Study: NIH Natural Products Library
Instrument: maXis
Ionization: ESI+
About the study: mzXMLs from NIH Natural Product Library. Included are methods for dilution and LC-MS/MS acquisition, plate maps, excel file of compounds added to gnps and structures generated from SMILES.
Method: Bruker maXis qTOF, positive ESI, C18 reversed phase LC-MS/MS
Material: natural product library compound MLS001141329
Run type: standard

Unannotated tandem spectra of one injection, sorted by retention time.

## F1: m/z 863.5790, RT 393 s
x=795.5774 y=290
x=538.3942 y=553
x=537.5156 y=257
x=537.4001 y=1000
x=473.1320 y=257
x=370.7863 y=263
x=350.1922 y=263
x=349.1706 y=822
x=346.2830 y=362
x=345.2467 y=250
x=315.1007 y=283
x=200.9211 y=263
x=183.0048 y=257
x=131.0702 y=309

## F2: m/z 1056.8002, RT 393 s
x=541.4364 y=28
x=540.4012 y=151
x=539.3972 y=518
x=538.3986 y=964
x=537.6920 y=22
x=537.5110 y=43
x=537.3964 y=1000
x=537.3001 y=32
x=536.5286 y=24
x=451.4464 y=23
x=411.9568 y=33
x=345.2615 y=21
x=330.0884 y=21
x=315.0547 y=21

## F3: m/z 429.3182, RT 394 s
x=429.3216 y=1000
x=423.9154 y=79
x=358.2140 y=79
x=319.0954 y=70
x=315.7092 y=81
x=313.7637 y=75
x=311.2977 y=103
x=275.0257 y=68
x=259.1961 y=89
x=191.1495 y=68
x=172.1170 y=83
x=165.8125 y=77
x=158.8822 y=66
x=124.1241 y=101

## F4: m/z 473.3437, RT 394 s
x=473.3404 y=1000
x=471.3768 y=198
x=471.1479 y=150
x=464.8875 y=140
x=443.3393 y=140
x=411.3236 y=203
x=395.3401 y=184
x=365.9548 y=188
x=349.1673 y=193
x=306.1288 y=193
x=299.8962 y=150
x=261.2315 y=155
x=240.0680 y=198
x=233.1159 y=198

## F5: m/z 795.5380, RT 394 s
x=795.5470 y=1000
x=793.0490 y=122
x=679.4618 y=161
x=561.4956 y=141
x=546.9662 y=133
x=538.3945 y=188
x=537.3842 y=302
x=451.7982 y=157
x=412.8224 y=212
x=385.1924 y=118
x=302.2238 y=125
x=282.1378 y=177
x=226.9490 y=137
x=197.9702 y=153

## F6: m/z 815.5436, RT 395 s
x=720.0651 y=198
x=538.4019 y=327
x=537.3976 y=1000
x=398.0515 y=173
x=392.2121 y=203
x=353.9476 y=173
x=330.1070 y=218
x=323.1685 y=193
x=299.9514 y=178
x=297.1658 y=267
x=265.9687 y=188
x=218.9434 y=272
x=216.9278 y=342
x=184.8947 y=218

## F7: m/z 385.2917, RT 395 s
x=385.2933 y=1000
x=368.4028 y=108
x=363.6963 y=149
x=340.8823 y=91
x=329.8427 y=17
x=324.3247 y=139
x=246.7373 y=182
x=216.9822 y=125
x=176.9812 y=169
x=133.0670 y=128
x=126.0606 y=176
x=104.9248 y=203

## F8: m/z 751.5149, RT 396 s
x=751.5174 y=1000
x=749.4484 y=140
x=741.1440 y=92
x=710.3857 y=84
x=580.9493 y=79
x=526.3433 y=86
x=497.7347 y=92
x=428.6528 y=86
x=424.8989 y=125
x=373.1818 y=99
x=371.1622 y=79
x=348.1745 y=89
x=233.1095 y=92
x=227.8431 y=92

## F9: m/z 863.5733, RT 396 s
x=604.3649 y=401
x=575.2070 y=312
x=538.3992 y=274
x=538.3870 y=490
x=537.3940 y=1000
x=515.2746 y=268
x=418.1729 y=268
x=404.0055 y=268
x=371.0357 y=261
x=252.0995 y=293
x=233.1976 y=382
x=226.9487 y=312
x=219.0668 y=318
x=142.9248 y=261

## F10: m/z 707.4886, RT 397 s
x=707.4923 y=1000
x=684.9508 y=59
x=602.9814 y=44
x=538.3945 y=56
x=537.3917 y=199
x=517.4955 y=44
x=388.9590 y=46
x=301.9157 y=51
x=284.0832 y=52
x=246.8656 y=60
x=192.0254 y=59
x=183.1019 y=50
x=171.0063 y=43
x=158.9660 y=50

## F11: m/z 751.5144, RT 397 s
x=751.5156 y=1000
x=748.0002 y=450
x=709.3699 y=420
x=631.4452 y=370
x=617.9102 y=400
x=584.2504 y=470
x=582.4041 y=430
x=537.4054 y=690
x=374.3556 y=370
x=294.1882 y=370
x=266.9366 y=470
x=240.9568 y=450
x=239.1559 y=410
x=144.9689 y=420

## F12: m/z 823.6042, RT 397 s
x=540.3969 y=122
x=539.4054 y=107
x=538.4010 y=569
x=537.3933 y=1000
x=518.7686 y=93
x=424.3004 y=98
x=357.7882 y=91
x=327.8038 y=122
x=310.1077 y=84
x=309.9150 y=89
x=309.1936 y=107
x=286.8672 y=82
x=242.9474 y=89
x=226.9488 y=102

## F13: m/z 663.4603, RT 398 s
x=663.4666 y=1000
x=661.6885 y=38
x=632.1255 y=45
x=605.2561 y=38
x=566.3444 y=50
x=537.3975 y=54
x=481.3849 y=41
x=371.1624 y=54
x=331.1708 y=38
x=307.9001 y=50
x=260.8937 y=41
x=218.9227 y=50
x=158.9599 y=40
x=149.0689 y=41

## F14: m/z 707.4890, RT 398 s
x=707.4948 y=1000
x=599.3798 y=128
x=538.3976 y=117
x=537.4698 y=114
x=513.2031 y=139
x=399.2153 y=123
x=389.1747 y=106
x=343.2205 y=117
x=286.9517 y=150
x=226.9547 y=123
x=205.1125 y=117
x=194.1049 y=120
x=177.0421 y=111
x=142.9391 y=100

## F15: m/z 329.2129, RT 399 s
x=298.1510 y=442
x=223.9931 y=358
x=222.9904 y=625
x=216.9862 y=1000
x=194.9488 y=475
x=183.9377 y=425
x=181.9456 y=408
x=180.9510 y=508
x=167.0885 y=383
x=162.9367 y=350
x=158.9598 y=333
x=156.9537 y=408
x=146.0709 y=358
x=118.9287 y=383

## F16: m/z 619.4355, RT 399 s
x=619.4376 y=1000
x=579.3431 y=82
x=577.3461 y=60
x=577.3364 y=91
x=537.3918 y=65
x=411.1326 y=70
x=409.1487 y=96
x=292.0618 y=62
x=241.1142 y=61
x=240.9619 y=189
x=199.9266 y=60
x=196.9464 y=73
x=186.9451 y=110
x=180.9965 y=68

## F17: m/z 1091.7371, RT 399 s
x=581.3328 y=193
x=580.3399 y=294
x=579.3377 y=442
x=578.3433 y=249
x=577.3325 y=1000
x=494.3261 y=116
x=453.9069 y=111
x=411.1366 y=119
x=409.1447 y=542
x=395.2011 y=119
x=320.8823 y=116
x=242.9584 y=283
x=241.9587 y=119
x=240.9625 y=405

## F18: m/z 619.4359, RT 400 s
x=619.4394 y=1000
x=617.8941 y=33
x=579.3434 y=53
x=577.3303 y=89
x=409.1520 y=56
x=364.8277 y=33
x=331.1085 y=31
x=330.1278 y=31
x=243.9499 y=40
x=242.9636 y=31
x=240.9580 y=78
x=233.1304 y=42
x=216.9826 y=32
x=180.9510 y=31

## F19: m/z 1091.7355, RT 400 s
x=581.3391 y=98
x=580.3337 y=218
x=579.3292 y=775
x=578.3337 y=245
x=577.4447 y=104
x=577.3364 y=1000
x=576.3537 y=112
x=411.1487 y=108
x=410.1384 y=210
x=409.1461 y=150
x=242.9598 y=243
x=240.9642 y=231
x=229.0520 y=110
x=216.9888 y=108

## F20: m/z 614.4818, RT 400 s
x=611.8387 y=347
x=577.3541 y=347
x=577.3391 y=483
x=577.3232 y=373
x=554.7703 y=373
x=437.2367 y=381
x=403.1492 y=356
x=359.0082 y=365
x=329.0980 y=381
x=306.9956 y=347
x=241.1230 y=746
x=240.9601 y=1000
x=216.9859 y=449
x=133.0830 y=347

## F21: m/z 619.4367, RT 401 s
x=619.4397 y=1000
x=581.3262 y=95
x=579.3389 y=116
x=577.3463 y=523
x=537.4027 y=218
x=445.7131 y=100
x=437.2467 y=109
x=410.1822 y=92
x=409.1514 y=231
x=265.0274 y=88
x=242.9555 y=111
x=240.9641 y=250
x=188.9567 y=85
x=168.9386 y=114

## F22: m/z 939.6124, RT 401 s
x=539.3854 y=256
x=538.4016 y=231
x=537.3993 y=202
x=512.8010 y=138
x=427.2136 y=147
x=426.2175 y=163
x=425.2155 y=1000
x=367.1312 y=186
x=365.1952 y=138
x=330.8224 y=135
x=267.1832 y=154
x=235.7817 y=141
x=209.7616 y=138
x=202.0566 y=128

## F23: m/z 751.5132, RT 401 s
x=751.5165 y=1000
x=679.9061 y=198
x=564.8427 y=120
x=539.3715 y=167
x=538.4033 y=202
x=537.3848 y=267
x=484.7608 y=182
x=383.8877 y=124
x=327.8247 y=155
x=250.2066 y=140
x=238.1315 y=159
x=235.0976 y=194
x=133.0783 y=155
x=114.0908 y=143

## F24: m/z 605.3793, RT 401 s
x=570.3857 y=284
x=539.4012 y=413
x=539.3652 y=239
x=538.3931 y=484
x=537.3938 y=1000
x=537.2751 y=245
x=428.4337 y=303
x=363.2556 y=219
x=288.1358 y=303
x=267.0076 y=290
x=234.2287 y=213
x=226.9573 y=226
x=148.9544 y=342
x=121.0586 y=239

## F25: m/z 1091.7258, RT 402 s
x=755.7698 y=147
x=580.3372 y=193
x=579.3304 y=717
x=578.3361 y=524
x=577.3347 y=1000
x=558.7620 y=145
x=411.1486 y=255
x=409.1398 y=314
x=317.0287 y=145
x=315.1957 y=142
x=242.9570 y=161
x=240.9586 y=499
x=168.9327 y=142
x=147.9601 y=142

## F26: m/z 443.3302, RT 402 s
x=443.3300 y=1000
x=311.2998 y=276
x=282.1604 y=189
x=243.1578 y=236
x=222.2600 y=189
x=220.9973 y=260
x=202.1698 y=339
x=165.0313 y=362

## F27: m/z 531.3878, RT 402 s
x=531.3858 y=1000
x=527.3473 y=39
x=510.3385 y=35
x=403.1783 y=59
x=385.1804 y=96
x=366.1973 y=43
x=349.1766 y=50
x=329.2097 y=47
x=312.1747 y=52
x=241.0828 y=35
x=144.0213 y=35
x=143.0181 y=142
x=115.0227 y=38
x=105.0041 y=32

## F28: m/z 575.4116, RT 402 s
x=575.4131 y=1000
x=573.0123 y=62
x=525.9406 y=58
x=511.1211 y=48
x=480.8423 y=62
x=447.2815 y=63
x=393.2086 y=51
x=385.1794 y=41
x=253.0068 y=48
x=242.9592 y=41
x=238.9553 y=67
x=222.9424 y=41
x=216.9828 y=43
x=188.9648 y=46

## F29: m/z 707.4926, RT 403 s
x=707.4886 y=1000
x=701.2599 y=158
x=663.4365 y=158
x=630.3338 y=149
x=626.2181 y=167
x=614.5137 y=140
x=594.0986 y=149
x=540.4072 y=153
x=538.3939 y=251
x=422.2110 y=246
x=370.8624 y=186
x=368.3715 y=135
x=216.9828 y=242
x=193.0274 y=228

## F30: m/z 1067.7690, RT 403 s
x=790.6942 y=116
x=555.3645 y=225
x=554.3840 y=370
x=553.3690 y=1000
x=551.4200 y=104
x=551.3901 y=95
x=538.3807 y=130
x=537.3989 y=156
x=406.9886 y=107
x=395.9128 y=102
x=315.1638 y=109
x=313.1753 y=251
x=267.8635 y=92
x=184.8941 y=121

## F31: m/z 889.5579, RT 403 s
x=723.3563 y=181
x=706.7519 y=177
x=554.3857 y=181
x=540.4257 y=173
x=538.3997 y=667
x=537.3910 y=1000
x=376.3237 y=342
x=375.3147 y=232
x=373.2772 y=203
x=278.9998 y=169
x=260.2184 y=253
x=252.9435 y=219
x=239.2476 y=283
x=203.1415 y=190

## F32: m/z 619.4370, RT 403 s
x=619.4358 y=1000
x=579.3421 y=229
x=578.3271 y=313
x=577.3350 y=439
x=538.4057 y=393
x=537.3985 y=411
x=242.9529 y=360
x=240.9580 y=743
x=211.0491 y=224
x=199.9656 y=248
x=168.9508 y=220
x=164.9386 y=234
x=162.9724 y=215
x=162.9235 y=262

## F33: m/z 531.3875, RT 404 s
x=531.3866 y=1000
x=529.3528 y=56
x=519.1387 y=54
x=403.1967 y=66
x=385.1789 y=65
x=349.1827 y=57
x=216.9832 y=81
x=144.9662 y=59
x=144.0197 y=66
x=143.0174 y=167
x=115.0451 y=44
x=110.9721 y=45
x=104.9978 y=56
x=97.0654 y=53

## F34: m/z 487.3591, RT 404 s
x=487.3618 y=1000
x=485.3170 y=40
x=472.8063 y=38
x=415.8795 y=42
x=407.0384 y=45
x=354.0136 y=55
x=316.7025 y=49
x=310.7098 y=51
x=247.2089 y=42
x=239.0013 y=43
x=225.0362 y=44
x=177.1370 y=53
x=175.0005 y=44
x=129.9853 y=41

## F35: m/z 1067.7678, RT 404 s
x=555.4009 y=123
x=555.3665 y=350
x=554.3753 y=594
x=553.4417 y=113
x=553.3741 y=1000
x=552.4117 y=141
x=539.4080 y=129
x=538.4192 y=118
x=537.3993 y=180
x=533.1857 y=105
x=368.9177 y=108
x=313.1832 y=296
x=291.8773 y=103
x=263.2095 y=118

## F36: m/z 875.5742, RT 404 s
x=710.4388 y=192
x=684.6674 y=178
x=539.3936 y=247
x=538.4006 y=954
x=537.3937 y=1000
x=365.1581 y=183
x=362.1818 y=301
x=361.1755 y=525
x=293.1743 y=164
x=235.0089 y=173
x=226.9571 y=237
x=191.1102 y=183
x=158.9669 y=196
x=133.0621 y=251

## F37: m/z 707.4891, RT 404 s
x=707.4915 y=1000
x=705.7306 y=418
x=705.4821 y=439
x=641.4247 y=326
x=592.3531 y=316
x=539.3617 y=326
x=538.4210 y=388
x=537.3873 y=367
x=371.1765 y=316
x=366.6962 y=521
x=357.1661 y=418
x=328.1091 y=398
x=237.9102 y=541
x=162.0102 y=347

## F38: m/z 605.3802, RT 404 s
x=539.8379 y=260
x=538.3903 y=855
x=537.3923 y=1000
x=481.0209 y=496
x=473.7286 y=328
x=347.2495 y=290
x=340.2386 y=260
x=325.1021 y=351
x=302.7868 y=305
x=250.9688 y=282
x=243.8408 y=443
x=233.1788 y=321
x=206.9861 y=359
x=180.9532 y=298

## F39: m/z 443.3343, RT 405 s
x=443.3347 y=1000
x=441.3120 y=110
x=417.1310 y=66
x=398.1655 y=49
x=385.1678 y=51
x=349.3150 y=53
x=329.8096 y=71
x=304.3719 y=69
x=262.1258 y=73
x=205.8768 y=48
x=201.0422 y=78
x=176.9359 y=56
x=147.1889 y=52
x=139.0866 y=77

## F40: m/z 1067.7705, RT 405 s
x=556.2573 y=234
x=555.3889 y=418
x=555.3579 y=373
x=554.3777 y=950
x=553.3666 y=1000
x=552.4182 y=438
x=551.4056 y=353
x=537.3986 y=378
x=498.9291 y=239
x=470.1620 y=234
x=313.1873 y=239
x=256.2590 y=234
x=252.8613 y=254
x=198.1825 y=234

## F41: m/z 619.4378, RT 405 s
x=619.4406 y=1000
x=617.1176 y=93
x=579.3248 y=107
x=578.3447 y=122
x=577.3375 y=206
x=537.3982 y=96
x=483.7622 y=88
x=483.0971 y=94
x=409.1434 y=194
x=363.2290 y=94
x=350.7672 y=85
x=240.9569 y=190
x=202.9998 y=94
x=127.0164 y=85

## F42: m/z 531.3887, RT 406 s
x=531.3875 y=1000
x=529.3911 y=198
x=528.4038 y=183
x=496.3318 y=191
x=402.6978 y=163
x=401.7677 y=214
x=303.1439 y=175
x=234.9941 y=198
x=161.0340 y=160
x=144.9614 y=272
x=144.0260 y=163
x=143.0165 y=561
x=133.0278 y=191
x=115.0256 y=202

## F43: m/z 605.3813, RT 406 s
x=603.3076 y=293
x=586.6516 y=322
x=538.4000 y=821
x=537.7272 y=350
x=537.3986 y=1000
x=527.1007 y=293
x=432.5052 y=314
x=421.2303 y=379
x=416.2169 y=343
x=391.8563 y=300
x=247.0621 y=414
x=216.9890 y=414
x=178.9456 y=279
x=132.9727 y=307

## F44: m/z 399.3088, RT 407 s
x=399.3086 y=1000
x=395.3318 y=62
x=353.3522 y=199
x=333.7618 y=175
x=331.2287 y=43
x=321.7850 y=109
x=296.3119 y=166
x=296.2811 y=133
x=271.1511 y=199
x=217.1036 y=128
x=191.8931 y=161
x=129.9857 y=232

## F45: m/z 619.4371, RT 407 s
x=619.4404 y=1000
x=579.3419 y=389
x=577.3278 y=221
x=538.3903 y=265
x=411.1489 y=398
x=410.1575 y=226
x=409.1448 y=296
x=264.1927 y=226
x=243.9784 y=212
x=242.9600 y=478
x=240.9612 y=686
x=224.9425 y=416
x=211.0323 y=274
x=144.9353 y=257

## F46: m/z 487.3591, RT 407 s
x=485.3141 y=733
x=484.1792 y=350
x=483.1812 y=550
x=480.7388 y=483
x=459.1716 y=533
x=432.3654 y=333
x=419.1709 y=1000
x=415.1384 y=550
x=407.2686 y=450
x=358.1496 y=950
x=342.8880 y=700
x=301.8015 y=567
x=245.1237 y=650
x=217.0860 y=684

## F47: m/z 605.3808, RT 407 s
x=603.4122 y=397
x=602.4341 y=346
x=538.4022 y=684
x=537.3953 y=1000
x=537.2993 y=302
x=529.3884 y=287
x=399.2075 y=294
x=396.9044 y=323
x=383.1635 y=287
x=376.3607 y=287
x=241.1885 y=316
x=235.1683 y=360
x=215.0965 y=287
x=95.0623 y=346

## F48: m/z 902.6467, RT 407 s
x=662.6233 y=123
x=539.4070 y=174
x=538.3870 y=185
x=537.3945 y=471
x=391.2505 y=134
x=389.2454 y=210
x=388.2958 y=169
x=388.2463 y=1000
x=385.2676 y=117
x=385.1808 y=338
x=371.7684 y=144
x=288.9241 y=128
x=276.1146 y=114
x=176.1191 y=153

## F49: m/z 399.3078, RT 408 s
x=399.3080 y=1000
x=357.1331 y=91
x=345.2431 y=78
x=324.3533 y=172
x=312.3018 y=169
x=311.2967 y=81
x=310.0058 y=131
x=283.2583 y=91
x=232.9514 y=106
x=217.1005 y=112
x=159.1129 y=103
x=135.0927 y=153
x=111.1153 y=116
x=95.0877 y=150

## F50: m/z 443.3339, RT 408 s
x=443.3389 y=1000
x=435.1588 y=250
x=408.8241 y=461
x=398.2891 y=227
x=386.1884 y=250
x=385.1839 y=258
x=324.2640 y=359
x=311.2967 y=266
x=287.2787 y=148
x=197.0804 y=266
x=188.9460 y=375
x=186.0871 y=305
x=184.0726 y=281
x=183.0291 y=227

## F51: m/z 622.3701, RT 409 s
x=620.4579 y=327
x=619.4422 y=491
x=599.3454 y=234
x=580.3233 y=392
x=579.3397 y=427
x=538.3696 y=246
x=537.4245 y=269
x=537.3888 y=333
x=411.1483 y=427
x=249.1189 y=234
x=242.9557 y=1000
x=241.9462 y=246
x=223.9424 y=257
x=196.9463 y=251

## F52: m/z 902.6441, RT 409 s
x=614.4267 y=251
x=539.4049 y=736
x=538.4109 y=436
x=537.3976 y=1000
x=391.2346 y=288
x=387.1692 y=276
x=386.1798 y=552
x=385.1777 y=877
x=328.2252 y=245
x=276.1122 y=307
x=221.1130 y=288
x=188.9214 y=313
x=184.8890 y=288
x=140.0840 y=301

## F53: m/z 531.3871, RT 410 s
x=531.3860 y=1000
x=455.5103 y=98
x=440.4470 y=117
x=386.1861 y=98
x=337.0123 y=124
x=276.0193 y=98
x=242.9468 y=105
x=234.9870 y=134
x=217.9808 y=100
x=144.9649 y=110
x=143.0152 y=244
x=111.0396 y=122
x=106.0017 y=98
x=104.9990 y=102

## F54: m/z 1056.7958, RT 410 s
x=542.5424 y=12
x=541.3975 y=48
x=540.3986 y=153
x=539.3972 y=450
x=539.0344 y=11
x=538.3994 y=1000
x=538.3194 y=14
x=537.3960 y=957
x=537.2744 y=11
x=537.1492 y=11
x=455.7142 y=10
x=370.2147 y=12

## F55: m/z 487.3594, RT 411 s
x=487.3616 y=1000
x=485.7866 y=79
x=483.1231 y=79
x=426.1502 y=76
x=419.6834 y=121
x=419.1862 y=72
x=403.9127 y=101
x=379.9048 y=106
x=351.8639 y=97
x=252.0169 y=81
x=215.0989 y=74
x=162.0533 y=99
x=136.9424 y=115
x=136.0403 y=92

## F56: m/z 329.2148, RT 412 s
x=240.2739 y=418
x=224.0075 y=449
x=201.9943 y=561
x=186.9457 y=490
x=180.9487 y=1000
x=164.9392 y=571
x=160.0051 y=551
x=157.0182 y=449
x=139.9893 y=449
x=134.9387 y=918
x=127.0051 y=459
x=119.9356 y=449
x=108.9252 y=459
x=103.0755 y=428

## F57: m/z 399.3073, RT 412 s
x=399.3074 y=1000
x=378.7690 y=49
x=358.0923 y=211
x=312.2872 y=183
x=311.3067 y=106
x=305.2161 y=122
x=292.8815 y=102
x=292.7691 y=154
x=283.2589 y=142
x=283.1741 y=150
x=154.0793 y=154
x=130.1556 y=171
x=128.0367 y=130

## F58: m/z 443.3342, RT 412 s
x=443.3370 y=1000
x=440.2384 y=78
x=433.2964 y=72
x=399.0836 y=66
x=377.1288 y=58
x=324.8479 y=64
x=308.7873 y=83
x=287.3460 y=72
x=275.0614 y=85
x=229.1395 y=66
x=215.1575 y=76
x=169.7876 y=64
x=162.9364 y=95
x=137.0730 y=101

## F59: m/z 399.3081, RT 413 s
x=399.3077 y=1000
x=396.6818 y=78
x=393.8605 y=94
x=392.0220 y=91
x=387.1744 y=104
x=382.3997 y=91
x=347.9328 y=66
x=337.1989 y=63
x=311.2895 y=73
x=310.3175 y=76
x=310.2579 y=96
x=302.0397 y=91
x=283.2715 y=114
x=241.1850 y=111

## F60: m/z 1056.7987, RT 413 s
x=542.4021 y=11
x=541.3950 y=29
x=540.3951 y=117
x=539.3977 y=435
x=539.0954 y=11
x=538.3999 y=923
x=537.3958 y=1000
